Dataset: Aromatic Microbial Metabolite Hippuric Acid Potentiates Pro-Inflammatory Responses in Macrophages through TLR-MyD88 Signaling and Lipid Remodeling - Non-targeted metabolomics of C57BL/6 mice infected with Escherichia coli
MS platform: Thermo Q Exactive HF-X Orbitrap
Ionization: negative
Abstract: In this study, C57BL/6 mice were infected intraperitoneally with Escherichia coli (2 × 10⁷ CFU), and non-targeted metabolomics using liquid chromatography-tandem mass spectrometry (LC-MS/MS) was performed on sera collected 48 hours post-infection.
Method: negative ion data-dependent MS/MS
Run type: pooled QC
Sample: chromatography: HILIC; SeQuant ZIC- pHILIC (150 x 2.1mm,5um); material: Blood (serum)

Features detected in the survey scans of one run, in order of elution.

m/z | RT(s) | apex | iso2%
101.0607 | 1454 | 4.3e6 | -
157.1233 | 1454 | 3.8e6 | -
87.0451 | 1454 | 3.4e6 | -
138.0196 | 1455 | 4.3e6 | -
166.0542 | 1455 | 4.0e6 | -
96.9697 | 1455 | 6.1e5 | -
121.0294 | 1456 | 3.5e6 | -
76.9700 | 1456 | 4.9e5 | -
75.0087 | 1457 | 1.9e6 | -
112.9856 | 1458 | 3.1e6 | -
115.0764 | 1460 | 4.4e6 | -
237.1246 | 1460 | 1.8e6 | -
194.9059 | 1460 | 1.5e6 | -
116.9285 | 1461 | 6.3e6 | -
87.0451 | 1461 | 3.5e6 | -
146.9659 | 1461 | 2.5e6 | -
85.0295 | 1461 | 8.6e5 | -
169.0982 | 1461 | 5.5e5 | -
129.0921 | 1461 | 2.0e6 | -
163.1128 | 1461 | 7.4e5 | -
100.9856 | 1461 | 6.7e5 | -
115.0764 | 1462 | 4.4e6 | -
90.0097 | 1462 | 5.7e5 | -
84.0091 | 1463 | 1.6e6 | -
93.0013 | 1463 | 7.1e5 | -
115.0764 | 1465 | 4.1e6 | -
143.1077 | 1466 | 4.7e6 | -
87.0452 | 1466 | 3.4e6 | -
93.0014 | 1466 | 7.6e5 | -
116.9286 | 1467 | 5.9e6 | -
115.0764 | 1468 | 4.4e6 | -
157.1234 | 1468 | 3.9e6 | -
112.9856 | 1468 | 3.0e6 | -
73.0295 | 1468 | 2.3e6 | -
129.0921 | 1468 | 2.0e6 | -
84.0091 | 1468 | 1.5e6 | -
163.1129 | 1468 | 8.1e5 | -
76.9700 | 1469 | 5.0e5 | -
138.0196 | 1469 | 4.1e6 | -
87.0452 | 1469 | 3.4e6 | -
